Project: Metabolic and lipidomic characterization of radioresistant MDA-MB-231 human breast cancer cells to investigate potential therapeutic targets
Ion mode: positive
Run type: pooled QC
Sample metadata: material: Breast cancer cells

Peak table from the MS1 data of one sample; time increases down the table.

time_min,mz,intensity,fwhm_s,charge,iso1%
0.04,817.6,3.2e4,4,-,-
0.04,606.6,2.1e4,3,-,-
0.04,773.6,1.9e4,2,-,-
0.04,904.5,1.9e4,1,-,-
0.04,601.4,1.8e4,1,-,-
0.04,566.3,1.8e4,1,-,-
0.04,621.0,1.7e4,1,-,-
0.04,508.9,2.2e4,1,-,-
0.04,1043.0,2.1e4,8,-,-
0.04,640.1,2.0e4,2,-,-
0.04,838.4,1.8e4,2,-,-
0.04,735.2,1.8e4,1,-,-
0.04,810.6,3.6e4,9,-,-
0.04,1168.3,2.7e4,1,1,84
0.04,1155.4,1.9e4,2,-,-
0.04,1063.0,1.7e4,3,-,-
0.04,821.7,2.2e4,2,-,-
0.04,706.7,2.0e4,2,-,-
0.04,1089.9,1.9e4,0,-,-
0.04,750.3,1.9e4,4,-,-
0.04,1105.7,1.7e4,1,-,-
0.05,799.6,3.0e4,7,-,-
0.05,671.4,1.8e4,6,-,-
0.05,1042.5,1.8e4,2,-,-
0.05,1028.6,1.7e4,2,-,-
0.05,750.4,2.1e4,7,-,-
0.05,843.1,1.9e4,2,-,-
0.05,766.4,1.8e4,2,1,76
0.05,778.5,1.8e4,2,-,-
0.05,754.5,1.8e4,7,-,-
0.05,663.3,1.8e4,1,-,-
0.05,609.3,3.6e4,4,-,-
0.05,810.8,2.9e4,2,1,48
0.05,943.9,2.3e4,1,1,54
0.05,685.3,2.2e4,2,1,61
0.05,642.1,2.0e4,6,-,-
0.05,1060.1,2.0e4,1,-,-
0.05,591.9,2.0e4,1,-,-
0.05,615.8,2.0e4,3,-,-
0.05,687.0,1.9e4,3,-,-
